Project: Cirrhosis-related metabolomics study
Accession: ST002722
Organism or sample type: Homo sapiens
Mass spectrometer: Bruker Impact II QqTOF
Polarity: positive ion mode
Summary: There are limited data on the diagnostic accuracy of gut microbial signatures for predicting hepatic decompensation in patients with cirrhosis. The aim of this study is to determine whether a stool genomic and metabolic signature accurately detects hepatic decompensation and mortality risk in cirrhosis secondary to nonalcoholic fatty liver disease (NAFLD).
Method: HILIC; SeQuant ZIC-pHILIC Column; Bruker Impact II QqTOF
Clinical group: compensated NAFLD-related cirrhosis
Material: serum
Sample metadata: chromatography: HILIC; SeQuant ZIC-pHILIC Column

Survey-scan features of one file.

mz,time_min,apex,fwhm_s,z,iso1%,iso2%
144.101,33.15,8.1e2,93,-,-,-
241.180,33.15,6.6e2,25,-,-,-
239.147,33.15,4.8e2,19,-,-,-
225.185,33.15,4.4e2,6,-,-,-
205.084,33.16,7.9e2,9,-,-,-
382.080,33.16,6.2e2,11,-,-,-
89.071,33.18,5.5e2,5,-,-,-
166.096,33.19,7.0e2,22,-,-,-
227.165,33.19,6.2e2,17,-,-,-
133.104,33.19,5.0e2,5,-,-,-
141.090,33.19,4.2e2,5,-,-,-
428.277,33.21,9.4e2,35,-,-,-
73.065,33.21,5.5e2,16,-,-,-
123.081,33.21,4.9e2,6,-,-,-
255.231,33.21,1.1e3,29,-,-,-
128.082,33.21,7.3e2,26,-,-,-
171.101,33.21,6.9e2,75,-,-,-
155.106,33.21,5.5e2,11,-,-,-
211.169,33.23,7.4e2,25,-,-,-
251.183,33.23,7.2e2,14,-,-,-
137.070,33.23,6.9e2,32,-,-,-
286.238,33.23,6.1e2,26,-,-,-
172.133,33.23,5.6e2,33,-,-,-
153.089,33.23,4.7e2,4,-,-,-
433.244,33.27,7.0e2,11,-,-,-
199.169,33.27,4.3e2,6,-,-,-
89.060,33.28,6.4e2,17,-,-,-
315.231,33.31,1.0e3,48,-,-,-
159.065,33.31,5.4e2,28,-,-,-
348.310,33.31,5.0e2,17,-,-,-
163.132,33.31,4.1e2,13,-,-,-
437.265,33.31,4.1e2,7,-,-,-
293.138,33.31,3.6e2,9,-,-,-
269.247,33.32,1.0e3,40,-,-,-
199.132,33.36,5.5e2,11,-,-,-
153.067,33.36,4.6e2,9,-,-,-
199.097,33.39,6.1e2,11,-,-,-
347.194,33.39,6.0e2,15,-,-,-
133.104,33.39,5.6e2,5,-,-,-
344.228,33.41,7.3e2,26,-,-,-
696.927,33.41,6.7e2,59,-,-,-
331.284,33.43,1.6e3,92,-,-,-
393.240,33.43,1.0e3,102,-,-,-
102.127,33.43,7.7e2,28,-,-,-
339.327,33.43,4.2e2,6,-,-,-
426.210,33.43,4.2e2,8,-,-,-
296.115,33.45,6.3e2,17,-,-,-
213.150,33.48,6.6e2,8,-,-,-
153.065,33.48,5.9e2,9,-,-,-
561.313,33.48,4.4e2,18,-,-,-
244.190,33.51,5.5e2,9,-,-,-
452.277,33.53,7.1e2,22,-,-,-
185.153,33.53,4.5e2,21,-,-,-
101.060,33.53,4.2e2,8,-,-,-
153.089,33.55,5.2e2,11,-,-,-
664.455,33.58,7.8e2,15,-,-,-
314.147,33.58,5.1e2,28,-,-,-
213.184,33.59,5.8e2,9,-,-,-
311.261,33.63,4.5e2,16,-,-,-
133.105,33.64,6.7e2,29,-,-,-
251.990,33.64,5.3e2,6,-,-,-
141.090,33.64,5.0e2,20,-,-,-
493.148,33.64,4.7e2,9,-,-,-
528.266,33.64,4.2e2,5,-,-,-
420.330,33.69,8.1e2,91,-,-,-
239.148,33.69,7.3e2,50,-,-,-
286.235,33.69,4.3e2,9,-,-,-
329.211,33.71,9.5e2,70,-,-,-
168.070,33.71,8.5e2,25,-,-,-
391.284,33.71,6.1e2,51,-,-,-
682.488,33.71,6.1e2,69,-,-,-
347.197,33.71,7.6e2,39,-,-,-
723.943,33.71,3.8e2,6,-,-,-
211.168,33.73,6.8e2,40,-,-,-
241.178,33.73,6.4e2,19,-,-,-
199.095,33.73,4.5e2,9,-,-,-
153.066,33.78,6.2e2,25,-,-,-
452.276,33.78,6.1e2,19,-,-,-
124.039,33.79,5.1e2,18,-,-,-
101.060,33.83,5.5e2,24,-,-,-
437.267,33.83,8.0e2,24,-,-,-
213.146,33.83,6.2e2,7,-,-,-
226.074,33.83,5.4e2,8,-,-,-
419.319,33.83,5.0e2,7,-,-,-
210.086,33.86,7.6e2,33,-,-,-
172.133,33.87,6.9e2,25,-,-,-
344.227,33.87,5.9e2,32,-,-,-
286.239,33.90,6.1e2,6,-,-,-
339.345,33.92,8.6e2,88,-,-,-
313.273,33.92,6.4e2,19,-,-,-
240.053,33.93,8.2e2,35,-,-,-
664.454,33.93,6.5e2,13,-,-,-
200.163,33.93,5.8e2,15,-,-,-
123.081,33.93,5.3e2,16,-,-,-
339.325,33.93,4.8e2,8,-,-,-
628.380,33.95,7.0e2,18,-,-,-
339.342,33.95,6.7e2,11,-,-,-
411.251,33.95,5.6e2,52,-,-,-
140.082,33.95,4.1e2,10,-,-,-
229.199,33.96,5.1e2,37,-,-,-
